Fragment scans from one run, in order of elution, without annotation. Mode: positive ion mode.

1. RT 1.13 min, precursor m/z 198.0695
108.0334 = 28; 116.9771 = 27; 117.1128 = 22; 118.9661 = 25;
120.9893 = 23; 122.0052 = 22; 134.9979 = 34; 137.0314 = 27;
139.0074 = 52; 139.9783 = 23; 151.0122 = 22; 157.0226 = 100;
175.0498 = 35; 176.0395 = 28

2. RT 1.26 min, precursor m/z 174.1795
98.9734 = 41; 99.0130 = 31; 101.9902 = 30; 116.0125 = 32;
120.9990 = 66; 122.9955 = 32; 128.1556 = 66; 132.0012 = 33;
139.0042 = 100; 139.0655 = 38; 144.1036 = 33; 147.0238 = 45;
157.0223 = 68; 158.0278 = 34

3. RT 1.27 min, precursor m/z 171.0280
54.9563 = 45; 110.0516 = 42; 116.9762 = 84; 118.9745 = 28;
122.1482 = 26; 134.9932 = 100; 153.0063 = 33; 169.1387 = 29

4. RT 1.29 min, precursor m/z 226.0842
58.9424 = 47; 69.9417 = 45; 96.9737 = 48; 99.0012 = 49;
100.0044 = 58; 116.9970 = 48; 121.0001 = 70; 128.1038 = 52;
139.0166 = 100; 140.0231 = 48; 141.0164 = 47; 157.0360 = 53;
184.0216 = 58; 195.9883 = 74

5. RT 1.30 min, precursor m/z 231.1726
114.0060 = 36; 129.0020 = 42; 134.0098 = 42; 136.1242 = 44;
139.0332 = 39; 151.0380 = 40; 155.0071 = 38; 165.0273 = 47;
175.0292 = 32; 187.0093 = 38; 190.9880 = 35; 191.0238 = 50;
196.9900 = 100; 199.0066 = 31

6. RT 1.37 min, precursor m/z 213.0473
104.9992 = 100; 120.9981 = 35; 133.0025 = 38; 134.9979 = 30;
136.9918 = 46; 151.1212 = 30; 156.9960 = 42; 157.0210 = 32;
167.0226 = 36; 175.0371 = 36; 177.1555 = 40; 186.1148 = 38;
210.1488 = 42; 211.0298 = 33

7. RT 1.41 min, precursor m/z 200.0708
101.9862 = 65; 103.9981 = 35; 117.9931 = 32; 118.9683 = 34;
122.9988 = 32; 134.9946 = 39; 136.9896 = 35; 139.0062 = 100;
140.0066 = 46; 145.9806 = 38; 159.0278 = 32; 175.0472 = 76;
176.0428 = 41; 193.0291 = 40

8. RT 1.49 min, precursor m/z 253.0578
86.0839 = 38; 86.8706 = 35; 105.1135 = 40; 138.1545 = 42;
157.0210 = 34; 165.0273 = 44; 184.0081 = 48; 199.0064 = 100;
202.0027 = 35; 217.0199 = 97; 220.0238 = 31; 235.0421 = 89;
236.0391 = 34; 237.0371 = 37

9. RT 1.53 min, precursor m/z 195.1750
100.9916 = 40; 110.0475 = 36; 120.9886 = 39; 135.0048 = 40;
139.0047 = 85; 139.8206 = 16; 157.0225 = 100; 159.0428 = 49;
167.0175 = 45; 172.9524 = 27; 175.0424 = 28; 189.0098 = 53

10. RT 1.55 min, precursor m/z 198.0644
100.9916 = 31; 116.9771 = 30; 118.9748 = 30; 129.0045 = 30;
139.0043 = 100; 139.0942 = 35; 140.0029 = 39; 141.0070 = 36;
153.0161 = 37; 157.0219 = 70; 158.0231 = 34; 175.0398 = 66;
177.0483 = 35; 189.1166 = 39

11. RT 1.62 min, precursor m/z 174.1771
100.1094 = 29; 116.9771 = 15; 117.0223 = 18; 120.9988 = 81;
122.9988 = 29; 133.1219 = 31; 139.0026 = 51; 139.0356 = 31;
140.0019 = 46; 141.0132 = 23; 157.0206 = 100; 158.0228 = 83;
159.0288 = 29

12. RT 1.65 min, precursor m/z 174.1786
66.9774 = 32; 94.9497 = 49; 99.1062 = 29; 102.0928 = 39;
105.0380 = 41; 111.0856 = 28; 120.9956 = 51; 139.0061 = 100;
140.0097 = 50; 143.0137 = 35; 157.0281 = 83; 158.0228 = 33;
158.1153 = 31; 159.0302 = 31

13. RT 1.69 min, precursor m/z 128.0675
116.9728 = 100; 118.2919 = 38; 118.9357 = 35

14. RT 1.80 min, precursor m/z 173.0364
88.9440 = 34; 98.9992 = 20; 101.9922 = 35; 113.0071 = 35;
116.9763 = 39; 120.9040 = 15; 120.9565 = 20; 121.0047 = 37;
125.0181 = 39; 134.9932 = 25; 139.0033 = 100; 157.0210 = 62;
157.0409 = 34

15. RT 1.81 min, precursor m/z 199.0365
107.0323 = 80; 112.0506 = 39; 138.9745 = 35; 139.0065 = 63;
141.0129 = 100; 151.0111 = 38; 157.0198 = 77; 159.0051 = 48;
159.0277 = 42; 159.0679 = 42; 175.0400 = 99; 177.0495 = 35;
180.9964 = 51; 183.0508 = 39

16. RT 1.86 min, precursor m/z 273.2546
116.0918 = 32; 123.0496 = 34; 144.1340 = 100; 158.9926 = 30;
167.0020 = 42; 183.0077 = 30; 185.0275 = 35; 193.9954 = 42;
201.0222 = 41; 206.9637 = 46; 215.9857 = 39; 217.0254 = 29;
249.0233 = 34; 253.0602 = 41

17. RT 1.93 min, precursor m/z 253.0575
118.9748 = 23; 143.1375 = 24; 149.9636 = 24; 159.0980 = 29;
180.9884 = 27; 183.9811 = 24; 184.0324 = 27; 184.1296 = 24;
185.9980 = 25; 199.0038 = 76; 200.9855 = 22; 217.0249 = 61;
235.0412 = 100; 237.0275 = 27

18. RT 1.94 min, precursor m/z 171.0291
116.9746 = 100; 117.9760 = 43; 119.0312 = 36; 134.9938 = 85;
135.1552 = 27; 141.0921 = 43; 153.0629 = 24; 162.9727 = 31

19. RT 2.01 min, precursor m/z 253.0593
147.0166 = 41; 148.0344 = 36; 148.9901 = 46; 154.9898 = 42;
157.0334 = 39; 165.9616 = 36; 169.9681 = 43; 176.0155 = 37;
196.9956 = 39; 199.0045 = 97; 199.9922 = 43; 217.0206 = 78;
229.0187 = 44; 235.0433 = 100

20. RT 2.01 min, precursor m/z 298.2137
119.1290 = 29; 136.0545 = 31; 136.1154 = 100; 157.0309 = 29;
158.9951 = 38; 181.1464 = 9; 185.9980 = 22; 191.0155 = 27;
232.0136 = 26; 239.2364 = 9; 249.2621 = 13; 251.9973 = 33;
256.9826 = 23

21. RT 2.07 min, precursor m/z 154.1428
88.9853 = 86; 97.9956 = 25; 105.0727 = 41; 107.0014 = 100;
109.1161 = 39; 116.0103 = 40; 117.9717 = 33; 125.0181 = 42;
127.0202 = 45; 134.0319 = 55; 134.9929 = 95

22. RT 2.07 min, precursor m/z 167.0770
95.0953 = 35; 98.0055 = 42; 106.1117 = 41; 119.9560 = 30;
121.9393 = 30; 123.1114 = 48; 125.0203 = 100; 126.0350 = 33;
139.0567 = 41; 141.0070 = 50; 143.0399 = 34; 145.0658 = 41

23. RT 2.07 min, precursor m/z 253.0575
120.1261 = 32; 131.0265 = 30; 134.9857 = 31; 140.9691 = 33;
165.9952 = 31; 168.9886 = 24; 180.9884 = 67; 199.0050 = 100;
201.0052 = 32; 211.0066 = 33; 217.0179 = 36; 218.0107 = 43;
235.0424 = 52; 237.0310 = 33

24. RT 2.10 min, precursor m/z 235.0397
107.0076 = 39; 119.0074 = 60; 145.1161 = 43; 147.0117 = 52;
155.0393 = 45; 176.9516 = 43; 181.0071 = 47; 185.9763 = 46;
190.1938 = 49; 199.0025 = 100; 210.0362 = 45; 214.0186 = 62;
216.0354 = 54; 217.0181 = 66

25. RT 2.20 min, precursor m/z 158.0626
88.9851 = 100; 97.9937 = 79; 98.1376 = 28; 107.0114 = 45;
107.0314 = 28; 107.9031 = 26; 116.0125 = 28; 116.9750 = 34;
125.0203 = 37; 134.0260 = 99; 136.9875 = 25; 139.0050 = 33;
140.1620 = 26; 153.0063 = 21

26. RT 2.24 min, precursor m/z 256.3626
114.1016 = 35; 116.0082 = 36; 125.9792 = 53; 133.9407 = 53;
149.9611 = 35; 165.1500 = 32; 171.0233 = 30; 186.0007 = 36;
188.0696 = 31; 192.0154 = 30; 219.0153 = 33; 237.0432 = 100;
238.0219 = 38; 254.0585 = 47

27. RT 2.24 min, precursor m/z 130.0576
49.4606 = 4; 52.3770 = 11; 82.0545 = 30; 89.5024 = 45;
103.1433 = 4; 116.9760 = 100

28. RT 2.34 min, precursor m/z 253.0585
139.0215 = 22; 161.9705 = 24; 170.9921 = 22; 176.9489 = 21;
183.0023 = 23; 195.0281 = 24; 199.0032 = 100; 217.0225 = 42;
217.0263 = 42; 218.0132 = 20; 219.0185 = 23; 220.9903 = 24;
235.0434 = 66; 236.0361 = 21

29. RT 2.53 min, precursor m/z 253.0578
117.1171 = 29; 120.9916 = 23; 126.1468 = 20; 133.1471 = 25;
149.0679 = 21; 157.0349 = 25; 186.9820 = 18; 199.0006 = 70;
200.0055 = 24; 203.0990 = 21; 217.0152 = 36; 223.1795 = 25;
235.0409 = 100; 237.0340 = 20

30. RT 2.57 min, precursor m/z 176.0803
97.9956 = 33; 106.9973 = 19; 107.0323 = 24; 116.9728 = 54;
121.0003 = 25; 122.9936 = 58; 139.0059 = 77; 139.1083 = 31;
141.0117 = 39; 149.0120 = 23; 153.0777 = 30; 157.0206 = 100;
158.0289 = 26; 167.0226 = 26

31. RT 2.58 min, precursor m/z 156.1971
102.0847 = 42; 109.1140 = 24; 111.1338 = 38; 116.0103 = 53;
116.9761 = 44; 121.9854 = 43; 134.0282 = 51; 135.0279 = 100;
139.0144 = 35; 149.0023 = 39; 153.0085 = 47

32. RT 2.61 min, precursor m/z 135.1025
116.9744 = 100; 120.1261 = 38; 123.1202 = 5

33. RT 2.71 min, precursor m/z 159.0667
98.1336 = 46; 100.9636 = 16; 101.1276 = 51; 102.0948 = 60;
116.0125 = 54; 116.9760 = 100; 118.0019 = 30; 120.9806 = 14;
130.0032 = 73; 134.0320 = 69

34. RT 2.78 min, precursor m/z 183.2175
88.9882 = 45; 97.9937 = 100; 98.9977 = 63; 101.9851 = 97;
107.0055 = 48; 112.0000 = 46; 117.0148 = 43; 130.9991 = 47;
134.0305 = 43; 135.0325 = 74; 138.0332 = 48; 139.0168 = 81;
143.0375 = 45; 162.0262 = 71

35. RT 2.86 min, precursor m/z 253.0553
134.9932 = 28; 159.9930 = 26; 168.9937 = 26; 175.9943 = 29;
183.9865 = 31; 199.0061 = 43; 200.0017 = 23; 201.0117 = 25;
217.0191 = 72; 219.0269 = 28; 235.0346 = 100; 236.0411 = 32;
240.0221 = 30; 253.0580 = 31

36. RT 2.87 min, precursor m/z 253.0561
149.1165 = 33; 179.1134 = 37; 199.0062 = 78; 201.0108 = 32;
207.2101 = 32; 217.0201 = 57; 219.0093 = 34; 228.0378 = 27;
231.0141 = 28; 235.0407 = 100; 236.0422 = 44; 238.9286 = 30;
251.2175 = 52; 253.0536 = 32

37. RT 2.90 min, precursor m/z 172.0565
85.9750 = 24; 88.9402 = 25; 106.0195 = 37; 111.0541 = 41;
116.9749 = 72; 134.9921 = 41; 139.0000 = 37; 146.0095 = 30;
153.0091 = 24; 157.0189 = 100; 157.9001 = 11

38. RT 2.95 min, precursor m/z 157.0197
88.9826 = 69; 98.9952 = 68; 107.0023 = 58; 107.0302 = 56;
116.0115 = 75; 117.0207 = 100; 117.8377 = 39; 124.1206 = 60;
131.1336 = 57; 134.0282 = 53; 134.9909 = 51; 138.9792 = 47;
153.0136 = 60; 155.1335 = 62

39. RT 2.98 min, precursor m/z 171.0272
106.1158 = 14; 116.9759 = 100; 117.0783 = 10; 132.9841 = 39;
134.9895 = 36; 153.0138 = 40

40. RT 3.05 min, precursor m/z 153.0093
116.9750 = 100; 120.9675 = 29; 122.9855 = 17; 135.1806 = 31;
136.9894 = 30

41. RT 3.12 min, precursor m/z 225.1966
101.9862 = 100; 102.0023 = 72; 116.9750 = 39; 117.0116 = 45;
121.0047 = 40; 130.9991 = 45; 141.0306 = 49; 149.0023 = 52;
150.1293 = 50; 159.0980 = 58; 167.0173 = 45; 167.0337 = 61;
184.0027 = 60; 194.9836 = 47

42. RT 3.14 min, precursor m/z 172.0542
90.9829 = 37; 116.9726 = 45; 119.1246 = 5; 120.9937 = 45;
121.1098 = 82; 127.9979 = 37; 134.9948 = 100; 154.9922 = 45;
157.0197 = 36; 157.0459 = 42

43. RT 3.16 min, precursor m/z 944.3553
385.0548 = 7; 429.2306 = 22; 529.3516 = 2; 657.4026 = 11;
751.4449 = 16; 757.9905 = 6; 787.9280 = 12; 793.6093 = 11;
794.9556 = 9; 811.2122 = 14; 907.0322 = 11; 944.3579 = 100

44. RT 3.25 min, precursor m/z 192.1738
99.0130 = 37; 106.1041 = 50; 107.1139 = 96; 108.1211 = 71;
109.1285 = 33; 116.9836 = 39; 134.1095 = 48; 135.1146 = 37;
139.1153 = 38; 150.1496 = 67; 151.1799 = 36; 175.0423 = 51;
181.1397 = 94; 192.1746 = 100

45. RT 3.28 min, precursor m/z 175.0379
95.0196 = 30; 97.0286 = 28; 98.0291 = 28; 100.9916 = 39;
119.1333 = 37; 120.9838 = 32; 122.0426 = 48; 122.9925 = 50;
127.9900 = 37; 139.0033 = 66; 156.0323 = 29; 157.0209 = 100;
159.0277 = 40; 175.0385 = 62

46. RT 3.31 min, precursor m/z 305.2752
159.0503 = 15; 165.1116 = 14; 172.1079 = 14; 214.9484 = 18;
218.9798 = 13; 222.9921 = 17; 231.0202 = 20; 238.0065 = 14;
246.9670 = 14; 256.0676 = 17; 261.2118 = 16; 268.2720 = 14;
281.0308 = 17; 305.2725 = 100

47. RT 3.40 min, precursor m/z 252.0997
115.0305 = 45; 139.0097 = 41; 141.1110 = 51; 154.0100 = 56;
154.0767 = 46; 165.0221 = 44; 183.9812 = 37; 198.9958 = 89;
205.0838 = 61; 207.0095 = 36; 217.0208 = 94; 233.0243 = 46;
233.1611 = 53; 235.0406 = 100

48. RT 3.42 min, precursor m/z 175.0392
115.0946 = 42; 116.9750 = 30; 117.0202 = 52; 117.9933 = 55;
121.0011 = 60; 121.9700 = 46; 134.9886 = 40; 139.0030 = 79;
140.0012 = 47; 153.0506 = 27; 157.0197 = 100; 158.1078 = 34;
167.0230 = 29; 175.0384 = 43

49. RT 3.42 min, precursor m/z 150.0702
101.0056 = 46; 116.9764 = 100; 134.9978 = 58; 137.0221 = 52

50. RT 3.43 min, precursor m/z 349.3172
126.0663 = 39; 136.9778 = 48; 144.1155 = 38; 178.1929 = 15;
181.1973 = 44; 216.9932 = 46; 223.1765 = 37; 224.2453 = 39;
238.9655 = 16; 243.9825 = 30; 258.9936 = 33; 261.0124 = 39;
285.0896 = 25; 349.3177 = 100

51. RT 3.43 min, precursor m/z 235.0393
118.1101 = 28; 123.0120 = 35; 123.1445 = 30; 136.9708 = 33;
136.9918 = 33; 139.0121 = 29; 151.0135 = 28; 173.0283 = 30;
185.0441 = 31; 199.0109 = 100; 214.0651 = 32; 217.0084 = 32;
224.0277 = 31; 232.0318 = 37

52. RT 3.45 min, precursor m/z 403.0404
138.1053 = 49; 166.1209 = 49; 199.2186 = 100; 224.2251 = 89;
245.0968 = 49; 299.0494 = 58; 300.1967 = 53; 306.1579 = 54;
308.0730 = 53; 312.2164 = 52; 327.0262 = 51; 336.9671 = 62;
359.3261 = 60; 386.3878 = 60

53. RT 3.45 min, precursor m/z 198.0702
120.9977 = 76; 121.0135 = 26; 122.9922 = 44; 139.0039 = 100;
151.0111 = 27; 154.0273 = 27; 157.0185 = 46; 158.0202 = 27;
159.0202 = 25; 167.0226 = 25; 175.0392 = 28; 176.0419 = 34;
177.0495 = 21; 181.0178 = 22

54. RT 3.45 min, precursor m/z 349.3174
114.1314 = 56; 155.0616 = 73; 157.1057 = 75; 157.1307 = 59;
181.2214 = 63; 227.0349 = 71; 229.1904 = 49; 246.9795 = 68;
252.2849 = 51; 278.2547 = 66; 278.9691 = 66; 309.0240 = 100;
319.3756 = 56; 347.3127 = 29

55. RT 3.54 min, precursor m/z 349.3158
132.1247 = 9; 144.1179 = 9; 159.1557 = 11; 191.0513 = 8;
193.0290 = 9; 197.0821 = 11; 228.2663 = 10; 244.9566 = 11;
250.9620 = 9; 256.9794 = 10; 264.9634 = 10; 290.0040 = 10;
297.0151 = 9; 349.3156 = 100

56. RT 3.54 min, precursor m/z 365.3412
129.1445 = 49; 166.1260 = 44; 188.9961 = 45; 199.2229 = 42;
224.2244 = 43; 237.0248 = 51; 258.2349 = 54; 272.6980 = 53;
298.9909 = 64; 300.0243 = 58; 301.0112 = 52; 317.0569 = 49;
338.0092 = 47; 363.2986 = 100

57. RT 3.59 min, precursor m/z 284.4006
103.0887 = 35; 113.0304 = 35; 131.0424 = 41; 143.1270 = 100;
158.1454 = 44; 170.1238 = 35; 176.9621 = 61; 187.0011 = 44;
213.0122 = 38; 223.0100 = 49; 224.0784 = 43; 237.0034 = 39;
237.1965 = 43; 245.1436 = 48

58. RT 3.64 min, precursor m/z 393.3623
149.0873 = 20; 200.2271 = 19; 205.2007 = 16; 206.2084 = 23;
215.2053 = 17; 229.1151 = 18; 234.1743 = 19; 252.9683 = 18;
267.2617 = 18; 279.9673 = 17; 304.6725 = 20; 316.6707 = 18;
339.9846 = 18; 393.3601 = 100

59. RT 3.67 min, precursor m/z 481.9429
227.2269 = 64; 270.2350 = 65; 275.2117 = 63; 293.3218 = 60;
294.7827 = 58; 297.2450 = 60; 305.2530 = 59; 351.8157 = 100;
352.3236 = 60; 372.9763 = 60; 397.0163 = 69; 419.1540 = 66;
422.3795 = 92; 448.0054 = 60

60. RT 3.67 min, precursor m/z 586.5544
115.1309 = 30; 126.1043 = 42; 176.1000 = 29; 185.1628 = 29;
186.1446 = 30; 214.2137 = 40; 268.9767 = 31; 291.2867 = 32;
310.2935 = 100; 342.2750 = 35; 406.3633 = 30; 407.1862 = 30;
466.1975 = 37; 545.4459 = 40

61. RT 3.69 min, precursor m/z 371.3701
48.0173 = 37; 163.0032 = 33; 174.0667 = 37; 187.0909 = 36;
187.1641 = 33; 190.1307 = 37; 191.0953 = 36; 226.2258 = 35;
231.1624 = 36; 234.9517 = 33; 248.1987 = 100; 259.1922 = 33;
274.1890 = 32; 355.0226 = 33

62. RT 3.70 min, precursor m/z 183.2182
58.9744 = 55; 97.9937 = 100; 101.9858 = 42; 105.1094 = 40;
116.9757 = 75; 117.0159 = 66; 118.0192 = 40; 121.0003 = 39;
127.0134 = 55; 129.0088 = 46; 134.0301 = 47; 168.0815 = 40;
175.0344 = 39; 179.0149 = 49

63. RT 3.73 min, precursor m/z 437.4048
129.1535 = 12; 219.2420 = 17; 238.9471 = 16; 250.1648 = 14;
291.3241 = 17; 301.1148 = 14; 316.0264 = 12; 316.9223 = 12;
318.9915 = 15; 332.9634 = 18; 343.1888 = 12; 373.1570 = 12;
377.0236 = 19; 437.4026 = 100

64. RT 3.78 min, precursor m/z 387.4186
127.1346 = 16; 149.0776 = 15; 157.0159 = 17; 172.1418 = 19;
205.2076 = 100; 205.2463 = 16; 235.0524 = 16; 253.2695 = 15;
257.0783 = 19; 263.0197 = 17; 267.9657 = 15; 270.9783 = 31;
310.2920 = 16; 343.3253 = 19

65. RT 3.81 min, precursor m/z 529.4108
125.0470 = 73; 185.1005 = 43; 251.1859 = 48; 321.2407 = 90;
334.7965 = 47; 338.2762 = 100; 397.3694 = 41; 412.3275 = 54;
438.3719 = 44; 444.2175 = 41; 466.3608 = 47; 470.9111 = 46;
482.0469 = 41; 501.3950 = 50

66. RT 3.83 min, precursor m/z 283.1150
123.1622 = 21; 131.0652 = 24; 156.9960 = 27; 158.1415 = 35;
219.1065 = 23; 224.0557 = 89; 224.9851 = 21; 225.0269 = 20;
225.9535 = 23; 226.0502 = 36; 233.9885 = 20; 239.2395 = 22;
266.0826 = 100; 268.0771 = 35

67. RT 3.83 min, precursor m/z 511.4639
127.1391 = 46; 218.2120 = 45; 222.1923 = 100; 232.1831 = 41;
288.6971 = 54; 369.3486 = 44; 396.9925 = 54; 400.3030 = 54;
402.7041 = 44; 429.3502 = 69; 429.4162 = 55; 445.0569 = 46;
447.0917 = 43; 451.7502 = 55

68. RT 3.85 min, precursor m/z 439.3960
110.1163 = 63; 120.1261 = 49; 136.1265 = 53; 175.1556 = 49;
185.1899 = 50; 265.2151 = 70; 342.0835 = 50; 356.7198 = 55;
361.2833 = 55; 363.9973 = 54; 371.8201 = 64; 374.1343 = 52;
391.4177 = 54; 421.3595 = 100

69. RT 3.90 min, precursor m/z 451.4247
132.1270 = 17; 133.1678 = 18; 136.1335 = 16; 204.1271 = 18;
242.2290 = 17; 246.0263 = 20; 267.2526 = 15; 313.2442 = 20;
341.2299 = 19; 359.0092 = 19; 362.9764 = 21; 373.0263 = 19;
377.3367 = 16; 451.4232 = 100

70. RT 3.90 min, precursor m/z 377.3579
67.9682 = 18; 144.1585 = 18; 200.1848 = 23; 235.0310 = 18;
236.9819 = 19; 254.9826 = 18; 258.1966 = 23; 259.0064 = 24;
274.1849 = 25; 320.0127 = 21; 321.0818 = 21; 327.3070 = 18;
345.2754 = 21; 377.3538 = 100

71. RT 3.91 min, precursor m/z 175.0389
88.9853 = 41; 92.9452 = 42; 97.1011 = 43; 97.9937 = 48;
103.0543 = 46; 108.0044 = 43; 122.9966 = 53; 127.0202 = 44;
130.0599 = 47; 133.1540 = 48; 139.0045 = 100; 151.0135 = 43;
157.0195 = 100; 175.0379 = 41

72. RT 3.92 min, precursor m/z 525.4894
136.1311 = 3; 211.1165 = 3; 213.2098 = 3; 252.2059 = 3;
317.3122 = 3; 320.1480 = 4; 321.0960 = 3; 321.2462 = 6;
383.3303 = 3; 395.3365 = 3; 492.4512 = 3; 498.1569 = 3;
522.7682 = 3; 525.4905 = 100

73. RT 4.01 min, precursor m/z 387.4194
178.1874 = 20; 179.1889 = 5; 181.1223 = 3; 196.1991 = 7;
204.9840 = 3; 205.2073 = 100; 206.2110 = 13; 214.0913 = 3;
223.2270 = 4; 225.1523 = 3; 332.0234 = 3

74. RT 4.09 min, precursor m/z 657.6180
193.1507 = 18; 214.2137 = 21; 229.1995 = 17; 246.2391 = 24;
269.8196 = 23; 287.2563 = 19; 338.2728 = 17; 388.2682 = 20;
402.0772 = 19; 534.1665 = 17; 586.9772 = 18; 595.5586 = 19;
605.0392 = 18; 657.6165 = 100

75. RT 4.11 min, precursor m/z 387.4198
178.1866 = 19; 205.2081 = 100; 206.2107 = 12

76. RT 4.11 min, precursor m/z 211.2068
111.0730 = 84; 121.0266 = 95; 121.1100 = 100; 126.0931 = 91;
149.0436 = 73; 157.0309 = 80; 157.1107 = 78; 158.8721 = 91;
163.0159 = 73; 170.9795 = 75; 175.0292 = 87; 175.1398 = 78;
176.1185 = 76; 182.1847 = 84

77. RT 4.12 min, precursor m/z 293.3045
175.1793 = 29; 184.0189 = 32; 189.1932 = 30; 193.1646 = 31;
193.1968 = 72; 194.1598 = 48; 202.0111 = 28; 202.2035 = 31;
211.2157 = 30; 212.1765 = 100; 226.1690 = 29; 230.1933 = 82;
248.2071 = 49; 258.2203 = 30

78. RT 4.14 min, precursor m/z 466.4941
145.1089 = 39; 148.1676 = 38; 156.1977 = 36; 157.1731 = 40;
170.1679 = 36; 205.8170 = 41; 213.2427 = 53; 214.2574 = 36;
275.2778 = 36; 319.3624 = 45; 337.3773 = 100; 412.4369 = 56;
433.4224 = 38; 463.4424 = 39

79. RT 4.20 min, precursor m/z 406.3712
133.1356 = 18; 144.1346 = 20; 180.0817 = 18; 239.2087 = 23;
293.9801 = 19; 317.0180 = 17; 334.9896 = 19; 335.7405 = 23;
342.9971 = 18; 345.7342 = 18; 352.7609 = 20; 403.3714 = 18;
403.8641 = 23; 406.3705 = 100

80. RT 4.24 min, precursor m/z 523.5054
175.1582 = 32; 205.2092 = 27; 297.2484 = 42; 299.2353 = 36;
349.7504 = 30; 350.7413 = 37; 371.0299 = 32; 399.9168 = 33;
464.7674 = 32; 485.1460 = 27; 494.4365 = 27; 504.4452 = 44;
521.4793 = 32; 523.5086 = 100

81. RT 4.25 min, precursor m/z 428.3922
133.1448 = 9; 146.1394 = 9; 147.1735 = 9; 159.0327 = 11;
300.1829 = 11; 307.3641 = 9; 348.1812 = 9; 351.1589 = 10;
360.0320 = 8; 366.0128 = 9; 397.9092 = 9; 412.4326 = 9;
425.3752 = 9; 428.3894 = 100

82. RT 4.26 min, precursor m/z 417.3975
120.1239 = 84; 133.1356 = 86; 134.1343 = 100; 146.1394 = 77;
153.1122 = 89; 155.1509 = 91; 197.1939 = 77; 220.1744 = 96;
243.2120 = 88; 250.3128 = 93; 284.2500 = 80; 286.1728 = 80;
385.2227 = 82; 396.3384 = 80

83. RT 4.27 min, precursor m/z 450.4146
129.0970 = 11; 133.1324 = 10; 144.1312 = 18; 166.1506 = 11;
188.1706 = 12; 332.1358 = 11; 352.3050 = 10; 360.0245 = 11;
361.7715 = 10; 385.6917 = 11; 412.4436 = 13; 413.3853 = 12;
447.3569 = 10; 450.4154 = 100

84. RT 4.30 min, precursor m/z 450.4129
102.1028 = 44; 122.1064 = 44; 136.1265 = 48; 177.1714 = 43;
188.1761 = 38; 193.0705 = 38; 197.1800 = 39; 332.9852 = 50;
338.3826 = 36; 359.0394 = 39; 396.9608 = 47; 407.7487 = 37;
448.4142 = 43; 450.4176 = 100

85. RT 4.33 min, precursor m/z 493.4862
122.1042 = 34; 186.1283 = 35; 189.2233 = 31; 229.2808 = 37;
302.2003 = 44; 326.7527 = 36; 375.1746 = 40; 387.4528 = 33;
400.7253 = 34; 419.0195 = 39; 455.4597 = 39; 491.4358 = 30;
491.4991 = 46; 493.4893 = 100

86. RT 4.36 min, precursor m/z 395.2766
120.0868 = 56; 120.1298 = 57; 130.1326 = 55; 138.0874 = 56;
139.0942 = 100; 174.1586 = 52; 200.2552 = 63; 215.1761 = 55;
217.1809 = 56; 269.2249 = 54; 274.9905 = 59; 315.9804 = 53;
330.0171 = 58; 331.2347 = 59

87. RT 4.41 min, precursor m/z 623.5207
133.1402 = 52; 159.1407 = 61; 160.1013 = 54; 180.1685 = 52;
261.2202 = 64; 373.3570 = 72; 381.3057 = 68; 430.4026 = 67;
446.3748 = 61; 458.3678 = 70; 458.4102 = 74; 476.3935 = 72;
476.4284 = 100; 477.4023 = 63

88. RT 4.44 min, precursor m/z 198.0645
100.9976 = 52; 105.0013 = 44; 107.0323 = 32; 116.1025 = 37;
116.9728 = 87; 120.9973 = 58; 122.9985 = 60; 127.0022 = 45;
139.0050 = 100; 141.0109 = 40; 142.0085 = 49; 157.0213 = 44;
159.0249 = 37; 194.1978 = 32

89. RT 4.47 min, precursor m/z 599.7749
136.1265 = 14; 147.1566 = 16; 153.1491 = 17; 183.2225 = 17;
352.3722 = 15; 441.2606 = 18; 452.9017 = 15; 505.7828 = 17;
515.5933 = 16; 522.9958 = 17; 529.0676 = 24; 532.3417 = 17;
568.0308 = 17; 599.7727 = 100

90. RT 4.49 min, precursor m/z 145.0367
97.9897 = 100; 101.9982 = 98; 102.0505 = 84; 103.9961 = 65;
104.0457 = 67; 105.9990 = 63; 116.0082 = 25; 120.9850 = 39;
122.0888 = 77; 129.0133 = 39; 134.9909 = 63

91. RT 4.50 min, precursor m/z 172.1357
88.9853 = 71; 97.9937 = 38; 99.1329 = 4; 116.9740 = 34;
117.9738 = 30; 118.9856 = 41; 138.9970 = 26; 146.0191 = 32;
157.0200 = 100; 157.1981 = 9

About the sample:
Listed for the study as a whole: Acropora, Porites
MS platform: maXis
This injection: transect sample: A; extract: 70% methanol; method: maXis qTOF positive mode; material: coral or algae tissue disc; setting: Vostok island
Dataset: Southern Line Islands Coral Interactions metabolome
